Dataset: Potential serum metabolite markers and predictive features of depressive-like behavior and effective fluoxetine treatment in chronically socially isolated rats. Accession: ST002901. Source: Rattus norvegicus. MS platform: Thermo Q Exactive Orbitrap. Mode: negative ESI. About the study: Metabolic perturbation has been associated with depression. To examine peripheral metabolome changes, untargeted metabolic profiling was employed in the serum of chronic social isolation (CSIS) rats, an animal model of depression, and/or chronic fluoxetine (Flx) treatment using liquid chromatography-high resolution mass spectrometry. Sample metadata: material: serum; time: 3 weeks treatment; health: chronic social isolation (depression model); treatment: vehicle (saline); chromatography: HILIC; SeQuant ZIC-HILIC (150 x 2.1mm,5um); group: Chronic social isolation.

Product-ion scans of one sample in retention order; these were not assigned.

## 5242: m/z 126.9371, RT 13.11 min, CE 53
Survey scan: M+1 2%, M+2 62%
50.8933; 436 / 54.0804; 391 / 55.1193; 492 / 82.9467; 999

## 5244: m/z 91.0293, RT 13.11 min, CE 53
52.2001; 259 / 57.2515; 263 / 72.9193; 266 / 77.8215; 304 / 77.9781; 307 / 79.4061; 279 / 91.0298; 999

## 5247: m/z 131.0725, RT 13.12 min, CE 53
79.7967; 375 / 85.0660; 999 / 131.0729; 769

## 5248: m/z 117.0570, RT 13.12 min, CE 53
73.0298; 362 / 97.8918; 329 / 99.9269; 999

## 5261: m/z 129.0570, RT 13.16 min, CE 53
52.0419; 593 / 59.6221; 600 / 67.1363; 625 / 84.9436; 999 / 85.2458; 732 / 90.6443; 605 / 117.8718; 815

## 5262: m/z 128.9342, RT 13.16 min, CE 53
51.9898; 446 / 59.0774; 408 / 73.8921; 355 / 84.9435; 999

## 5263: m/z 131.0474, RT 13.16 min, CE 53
74.0248; 999 / 85.0664; 931 / 87.0571; 646 / 107.9359; 627

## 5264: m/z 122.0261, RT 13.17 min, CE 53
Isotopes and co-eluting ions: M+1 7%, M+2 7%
56.1630; 748 / 56.5791; 868 / 59.6462; 634 / 61.5588; 713 / 94.0306; 999 / 122.0262; 879

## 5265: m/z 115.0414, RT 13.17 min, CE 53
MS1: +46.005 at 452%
53.4470; 650 / 61.9627; 809 / 63.4740; 767 / 75.3769; 744 / 75.7051; 798 / 84.1504; 999 / 85.1412; 848 / 94.5050; 765

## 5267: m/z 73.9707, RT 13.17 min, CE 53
52.9444; 803 / 54.7290; 807 / 66.4049; 917 / 69.7626; 999 / 70.5985; 834

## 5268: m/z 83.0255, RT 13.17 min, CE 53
51.7043; 450 / 52.7760; 432 / 54.2623; 437 / 68.0023; 440 / 69.8597; 472 / 77.2524; 484 / 83.0254; 999

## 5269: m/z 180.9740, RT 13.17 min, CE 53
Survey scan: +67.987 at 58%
79.0154; 888 / 88.6600; 968 / 95.5161; 979 / 159.9133; 999

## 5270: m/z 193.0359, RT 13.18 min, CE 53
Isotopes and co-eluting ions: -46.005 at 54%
54.4704; 741 / 59.0137; 999 / 59.7896; 739 / 62.3534; 838 / 104.2467; 925 / 112.9976; 848 / 113.8232; 825 / 114.3642; 819

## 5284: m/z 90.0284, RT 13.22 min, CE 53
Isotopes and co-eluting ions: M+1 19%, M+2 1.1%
50.2577; 39 / 63.1157; 45 / 90.0285; 999

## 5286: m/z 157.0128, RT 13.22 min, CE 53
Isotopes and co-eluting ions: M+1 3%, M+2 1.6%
54.6802; 134 / 56.8593; 140 / 69.0698; 137 / 69.5107; 146 / 76.1652; 143 / 89.0252; 999 / 94.2410; 157 / 107.3727; 157 / 143.2933; 166 / 155.0867; 152

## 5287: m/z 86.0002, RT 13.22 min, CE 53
64.7325; 317 / 71.5705; 258 / 86.0002; 999

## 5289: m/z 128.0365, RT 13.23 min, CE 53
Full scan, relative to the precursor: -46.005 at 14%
57.8997; 369 / 60.8346; 331 / 64.1066; 380 / 73.0340; 349 / 128.0370; 999

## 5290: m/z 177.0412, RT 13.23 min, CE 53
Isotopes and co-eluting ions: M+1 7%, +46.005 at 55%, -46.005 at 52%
51.0149; 541 / 59.0137; 999 / 61.9881; 611 / 74.0171; 547 / 91.9741; 739 / 118.0090; 743 / 124.1012; 739 / 137.9238; 793

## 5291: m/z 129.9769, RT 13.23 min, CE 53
51.6035; 294 / 57.3555; 326 / 60.6024; 337 / 61.9883; 999 / 63.8620; 320 / 64.3532; 387 / 64.6518; 397 / 70.4245; 365 / 83.7268; 372

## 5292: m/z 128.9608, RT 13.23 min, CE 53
50.9675; 409 / 54.6882; 494 / 66.8843; 535 / 84.9438; 999

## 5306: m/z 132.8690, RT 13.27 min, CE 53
74.7926; 64 / 79.7657; 75 / 84.9997; 66 / 105.6826; 82 / 111.5157; 79 / 132.8692; 999

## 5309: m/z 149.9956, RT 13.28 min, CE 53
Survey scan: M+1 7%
91.9741; 530 / 101.0673; 445 / 142.0780; 534 / 149.9951; 999

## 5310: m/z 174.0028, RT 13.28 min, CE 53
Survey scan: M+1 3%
61.9883; 999 / 89.0252; 45 / 131.0838; 125 / 155.6169; 43

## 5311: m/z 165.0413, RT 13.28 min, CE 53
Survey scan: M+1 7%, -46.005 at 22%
54.1386; 213 / 59.8491; 213 / 75.0089; 999 / 81.4828; 234 / 165.0416; 682

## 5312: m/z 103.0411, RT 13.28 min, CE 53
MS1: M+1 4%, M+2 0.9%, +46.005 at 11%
55.9649; 349 / 72.0093; 925 / 74.0249; 999 / 97.9412; 383 / 97.9991; 435

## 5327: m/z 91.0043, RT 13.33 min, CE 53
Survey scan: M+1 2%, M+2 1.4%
51.5277; 889 / 54.2937; 818 / 57.8425; 999 / 66.2856; 951 / 69.6424; 906 / 89.2033; 979

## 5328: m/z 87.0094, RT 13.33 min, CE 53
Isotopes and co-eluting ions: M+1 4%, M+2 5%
68.7331; 165 / 79.0990; 199 / 87.0093; 999

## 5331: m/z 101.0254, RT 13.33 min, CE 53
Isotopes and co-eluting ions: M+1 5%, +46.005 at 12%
60.5392; 448 / 71.0139; 701 / 73.0297; 811 / 79.2752; 458 / 101.0256; 999

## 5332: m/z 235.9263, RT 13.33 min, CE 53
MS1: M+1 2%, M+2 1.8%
57.4210; 891 / 57.9257; 769 / 59.0787; 764 / 60.1068; 960 / 95.9220; 819 / 100.5800; 999

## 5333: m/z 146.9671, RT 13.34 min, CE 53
53.9777; 75 / 57.9646; 78 / 61.9884; 999 / 65.8891; 77 / 87.9257; 89 / 91.9757; 144 / 115.0300; 92 / 140.1424; 98

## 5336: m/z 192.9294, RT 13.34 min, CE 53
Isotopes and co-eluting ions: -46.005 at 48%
57.5381; 655 / 60.1235; 477 / 67.4957; 560 / 67.8148; 534 / 81.9746; 576 / 82.3712; 718 / 91.9747; 999 / 185.9211; 650

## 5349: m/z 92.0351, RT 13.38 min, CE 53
58.4944; 51 / 60.2751; 54 / 62.1520; 58 / 72.6010; 62 / 92.0353; 999

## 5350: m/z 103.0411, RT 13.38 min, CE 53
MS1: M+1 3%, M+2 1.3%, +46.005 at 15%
56.0016; 114 / 57.0344; 238 / 59.0137; 999 / 73.0296; 357 / 103.0412; 420

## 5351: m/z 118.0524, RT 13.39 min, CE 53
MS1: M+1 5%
61.8941; 166 / 72.0092; 226 / 74.0250; 999 / 91.9743; 242 / 118.0528; 199

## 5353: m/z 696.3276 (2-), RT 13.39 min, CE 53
101.3221; 268 / 101.4639; 339 / 221.1110; 315 / 342.9195; 284 / 530.1885; 303 / 543.8712; 348 / 696.3287; 999 / 719.4924; 298 / 1160.2823; 297

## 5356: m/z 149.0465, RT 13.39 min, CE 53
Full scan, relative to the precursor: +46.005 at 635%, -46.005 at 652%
50.2865; 549 / 56.3411; 762 / 70.7490; 679 / 84.9567; 678 / 91.9756; 999 / 95.7324; 682

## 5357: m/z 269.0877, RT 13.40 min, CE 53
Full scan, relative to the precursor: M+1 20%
89.0254; 778 / 91.9714; 746 / 91.9768; 999 / 108.0308; 437 / 116.9013; 476 / 131.1759; 418 / 155.9533; 502

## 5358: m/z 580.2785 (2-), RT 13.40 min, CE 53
81.0629; 290 / 91.9737; 999 / 94.2053; 314 / 107.3912; 318 / 186.6880; 340 / 186.9338; 372 / 224.4110; 338 / 225.3191; 361 / 247.5018; 346 / 252.7882; 347 / 272.1923; 336 / 580.2709; 472 / 714.9197; 383

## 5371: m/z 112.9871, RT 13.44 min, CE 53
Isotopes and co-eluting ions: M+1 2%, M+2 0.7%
51.6651; 78 / 63.7807; 83 / 68.9958; 999 / 75.3595; 86

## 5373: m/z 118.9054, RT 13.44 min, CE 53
51.3542; 227 / 59.0137; 294 / 90.1601; 289 / 91.9736; 999 / 97.7077; 312 / 109.4929; 326 / 109.5567; 302

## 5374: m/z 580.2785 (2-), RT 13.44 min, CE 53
80.9998; 426 / 82.2750; 561 / 88.0411; 959 / 91.9717; 976 / 91.9778; 764 / 172.8481; 460 / 205.4433; 519 / 261.8930; 470 / 285.0521; 505 / 405.3900; 497 / 524.1769; 561 / 580.2789; 999 / 622.0015; 548 / 899.5936; 560

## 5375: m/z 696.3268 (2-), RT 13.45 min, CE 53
130.0630; 339 / 475.2602; 350 / 488.7464; 388 / 502.6234; 363 / 696.3267; 999 / 877.9545; 433

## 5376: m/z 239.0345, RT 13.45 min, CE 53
63.9497; 131 / 79.9576; 999 / 91.9103; 163 / 91.9736; 252 / 92.9099; 171 / 124.0088; 712

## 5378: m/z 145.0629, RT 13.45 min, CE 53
54.3957; 818 / 59.9707; 898 / 62.8915; 838 / 63.1348; 803 / 101.0135; 999

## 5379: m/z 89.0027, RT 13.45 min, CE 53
71.0139; 999 / 87.0094; 836

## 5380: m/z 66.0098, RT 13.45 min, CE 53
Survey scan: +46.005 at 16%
58.8890; 60 / 66.0098; 999

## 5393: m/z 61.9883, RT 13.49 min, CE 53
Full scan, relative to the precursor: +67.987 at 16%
61.9883; 999

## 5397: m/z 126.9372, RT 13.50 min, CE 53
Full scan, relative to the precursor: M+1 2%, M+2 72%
51.5220; 347 / 58.9811; 294 / 60.2638; 326 / 61.7036; 350 / 65.2277; 340 / 69.7300; 370 / 71.9349; 337 / 72.4533; 359 / 82.9469; 999 / 107.3722; 374

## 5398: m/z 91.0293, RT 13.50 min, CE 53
62.0120; 225 / 71.9740; 295 / 80.9101; 258 / 91.0296; 999

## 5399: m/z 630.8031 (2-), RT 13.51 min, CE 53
88.0413; 235 / 91.9773; 175 / 96.0096; 173 / 110.3181; 182 / 174.7276; 161 / 193.5133; 149 / 204.6104; 205 / 316.5512; 189 / 509.0414; 197 / 526.1490; 191 / 630.8035; 999 / 838.3188; 206 / 1070.9838; 209

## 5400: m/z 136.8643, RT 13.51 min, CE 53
66.9847; 221 / 91.9727; 670 / 93.0355; 688 / 136.8643; 999
